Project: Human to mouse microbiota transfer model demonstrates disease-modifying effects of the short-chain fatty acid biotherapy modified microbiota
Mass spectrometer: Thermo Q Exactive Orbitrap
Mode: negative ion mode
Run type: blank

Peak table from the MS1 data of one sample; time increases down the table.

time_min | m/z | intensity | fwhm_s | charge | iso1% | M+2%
22.23 | 392.8512 | 3.3e4 | 15 | - | - | -
22.23 | 295.3775 | 3.0e4 | 24 | - | - | -
22.24 | 492.7977 | 4.2e4 | 14 | - | - | -
22.24 | 398.8273 | 3.9e4 | 27 | - | - | -
22.24 | 564.7622 | 3.0e4 | 29 | - | - | -
22.24 | 224.9477 | 2.9e4 | 55 | - | - | -
22.26 | 90.9808 | 3.6e4 | 56 | - | - | -
22.28 | 480.7920 | 3.3e4 | 48 | - | - | -
22.28 | 616.7421 | 3.0e4 | 10 | - | - | -
22.29 | 375.8415 | 2.9e4 | 24 | - | - | -
22.31 | 525.7835 | 3.2e4 | 34 | - | - | -
22.34 | 396.8262 | 3.7e4 | 57 | - | - | -
22.34 | 460.8078 | 3.4e4 | 17 | - | - | -
22.36 | 530.7648 | 3.1e4 | 15 | - | - | -
22.37 | 614.7382 | 3.6e4 | 61 | - | - | -
22.37 | 512.7898 | 3.2e4 | 13 | - | - | -
22.37 | 572.7511 | 3.0e4 | 19 | - | - | -
22.39 | 356.8403 | 3.4e4 | 11 | - | - | -
22.41 | 373.8301 | 3.3e4 | 6 | - | - | -
22.41 | 521.7790 | 3.0e4 | 7 | - | - | -
22.41 | 376.8377 | 2.9e4 | 14 | - | - | -
22.42 | 427.8088 | 3.3e4 | 17 | - | - | -
22.42 | 503.7946 | 3.1e4 | 48 | - | - | -
22.42 | 370.8633 | 3.1e4 | 11 | - | - | -
22.44 | 487.3057 | 8.7e4 | 51 | - | - | -
22.44 | 245.4040 | 4.6e4 | 120 | - | - | -
22.44 | 554.7693 | 3.1e4 | 11 | - | - | -
22.44 | 394.8234 | 2.9e4 | 29 | - | - | -
22.46 | 372.8547 | 3.4e4 | 9 | - | - | -
22.47 | 328.3630 | 3.5e4 | 69 | - | - | -
22.47 | 90.9651 | 3.2e4 | 75 | - | - | -
22.47 | 143.9154 | 3.0e4 | 21 | - | - | -
22.49 | 542.7712 | 3.0e4 | 60 | - | - | -
22.49 | 212.9151 | 3.0e4 | 35 | - | - | -
22.50 | 550.7604 | 3.8e4 | 20 | - | - | -
22.50 | 349.8531 | 3.0e4 | 6 | - | - | -
22.54 | 500.7853 | 4.0e4 | 21 | - | - | -
22.54 | 90.9611 | 3.7e4 | 16 | - | - | -
22.54 | 572.7547 | 3.3e4 | 5 | - | - | -
22.55 | 405.8196 | 3.6e4 | 85 | - | - | -
